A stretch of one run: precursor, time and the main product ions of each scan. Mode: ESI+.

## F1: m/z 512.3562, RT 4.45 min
strong (>30%): 236.134 512.355
medium (5-30%): 144.079 237.137 494.345 495.352 496.360
weak (<5%): 478.348

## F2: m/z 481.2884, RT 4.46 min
strong (>30%): 481.289
medium (5-30%): 140.044
weak (<5%): 105.046 186.087 204.070 333.152 337.263 351.171 385.112 479.305

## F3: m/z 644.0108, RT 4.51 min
strong (>30%): 335.209
medium (5-30%): 197.099 237.108 277.202 295.218 333.194 336.209 351.184 357.199 574.457 641.380 644.012
weak (<5%): 327.194 334.200

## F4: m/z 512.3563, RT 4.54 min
strong (>30%): 236.134 496.360
medium (5-30%): 237.137 497.364 512.354
weak (<5%): 144.080 478.348

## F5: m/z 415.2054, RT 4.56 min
strong (>30%): 119.060
medium (5-30%): 91.027 107.059 120.064 135.057

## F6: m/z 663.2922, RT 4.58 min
strong (>30%): 337.264
medium (5-30%): 98.957 154.989 229.031 234.962 338.268
weak (<5%): 173.001

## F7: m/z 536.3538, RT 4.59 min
strong (>30%): 449.282
medium (5-30%): 433.286 434.290 450.287 477.278 478.282 536.353

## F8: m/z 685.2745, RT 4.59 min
strong (>30%): 337.264 348.996 685.273
medium (5-30%): 176.973 194.984 251.016 256.946 269.028 330.985 338.269 423.035 439.212 531.267 622.030

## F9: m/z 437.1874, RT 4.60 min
strong (>30%): 105.043 353.193 437.187
medium (5-30%): 122.072 123.034 124.015 127.012 229.062 241.065 354.193 359.206 371.203 372.207 435.305

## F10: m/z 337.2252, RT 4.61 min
strong (>30%): 335.208 337.226
medium (5-30%): 81.041 95.059
weak (<5%): 91.027 94.044 109.075 121.077 135.094 136.908 149.110 241.060 259.073 280.079

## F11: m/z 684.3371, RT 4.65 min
strong (>30%): 166.029 196.043 214.054 337.264
medium (5-30%): 120.020 150.033 167.033 168.045 215.059 232.066 338.268 473.195 600.292 622.028

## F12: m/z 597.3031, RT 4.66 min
strong (>30%): 337.264
medium (5-30%): 95.058 98.957 154.989 263.224 338.267
weak (<5%): 173.001 261.023

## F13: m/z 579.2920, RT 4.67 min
strong (>30%): 154.989 337.264
medium (5-30%): 81.041 95.058 98.957 109.075 121.077 123.093 135.092 245.210 263.223 317.053 338.269 473.193

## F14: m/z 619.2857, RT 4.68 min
strong (>30%): 264.995 283.006 337.264 439.217 540.003 619.284
medium (5-30%): 176.973 203.035 338.268 393.963 440.220 457.229 477.984 558.016

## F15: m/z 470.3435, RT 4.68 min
strong (>30%): 236.134 470.344
medium (5-30%): 237.139 431.211 452.332

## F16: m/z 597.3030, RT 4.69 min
strong (>30%): 337.264
medium (5-30%): 95.058 98.957 154.989 263.224 338.268
weak (<5%): 335.062

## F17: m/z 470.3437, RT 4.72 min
strong (>30%): 236.134 470.343
medium (5-30%): 144.080 237.137 452.333 453.336

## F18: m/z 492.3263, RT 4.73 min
strong (>30%): 405.255
medium (5-30%): 184.055 389.259 406.257 492.324
weak (<5%): 390.263

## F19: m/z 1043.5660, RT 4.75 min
strong (>30%): 337.264 522.280
medium (5-30%): 106.023 154.989 173.001 260.040 263.223 338.268 350.260 417.234 504.270 505.273 523.283
weak (<5%): 88.011

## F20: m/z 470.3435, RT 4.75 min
strong (>30%): 236.134 470.343
medium (5-30%): 144.080 237.137 452.331
weak (<5%): 453.336

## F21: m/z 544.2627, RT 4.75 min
strong (>30%): 207.981 337.264 457.228 473.194 544.262
medium (5-30%): 120.942 194.985 338.268 377.259 439.216 440.221 455.182 458.231 474.197

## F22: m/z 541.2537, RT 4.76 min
strong (>30%): 337.265 457.228 473.193
medium (5-30%): 120.941 194.985 207.981 338.268 439.217 451.299 455.183 458.232 474.197 538.369
weak (<5%): 479.294

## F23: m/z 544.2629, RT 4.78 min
strong (>30%): 207.980 337.264 457.227 458.231
medium (5-30%): 120.942 146.959 176.974 194.985 338.266 377.259 439.216 473.200 483.243 544.260

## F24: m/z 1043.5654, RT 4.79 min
strong (>30%): 184.054 337.264 520.337 522.280
medium (5-30%): 106.026 185.063 263.223 338.267 350.259 417.232 504.267 521.339 542.311 566.252

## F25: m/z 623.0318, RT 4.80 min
strong (>30%): 477.986 540.004 623.031
medium (5-30%): 289.931 331.943 351.953 353.946 393.964 413.970 415.964 455.982 475.990 541.007 558.014

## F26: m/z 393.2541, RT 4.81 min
strong (>30%): 309.160 393.253
medium (5-30%): 93.046 105.041 291.152 292.154 327.175 355.205 369.138
weak (<5%): 228.960

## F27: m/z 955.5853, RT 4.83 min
strong (>30%): 337.264 478.289
medium (5-30%): 338.267 460.277 461.281 479.292
weak (<5%): 216.047 306.268 480.295

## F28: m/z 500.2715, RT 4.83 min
strong (>30%): 457.227
medium (5-30%): 120.941 194.985 337.264 338.268 377.258 439.216 455.183 458.231 473.193 474.196 500.271
weak (<5%): 440.219 459.234

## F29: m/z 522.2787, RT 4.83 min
strong (>30%): 184.054 337.264
medium (5-30%): 104.080 154.990 167.959 173.001 185.056 263.223 338.266 350.261 461.198 462.199 520.337
weak (<5%): 124.976

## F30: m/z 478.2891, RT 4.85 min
strong (>30%): 337.264
medium (5-30%): 81.040 95.058 109.075 306.268 338.267
weak (<5%): 98.958 173.001

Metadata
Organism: Xerocomus spadiceus
Mass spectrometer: impact HD
Sample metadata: setting: wild collected, mushroom festival, rural; material: mushroom fruiting body tissue; extract: methanol
Project: Mount Pisgah Mushrooms 2019 Samples
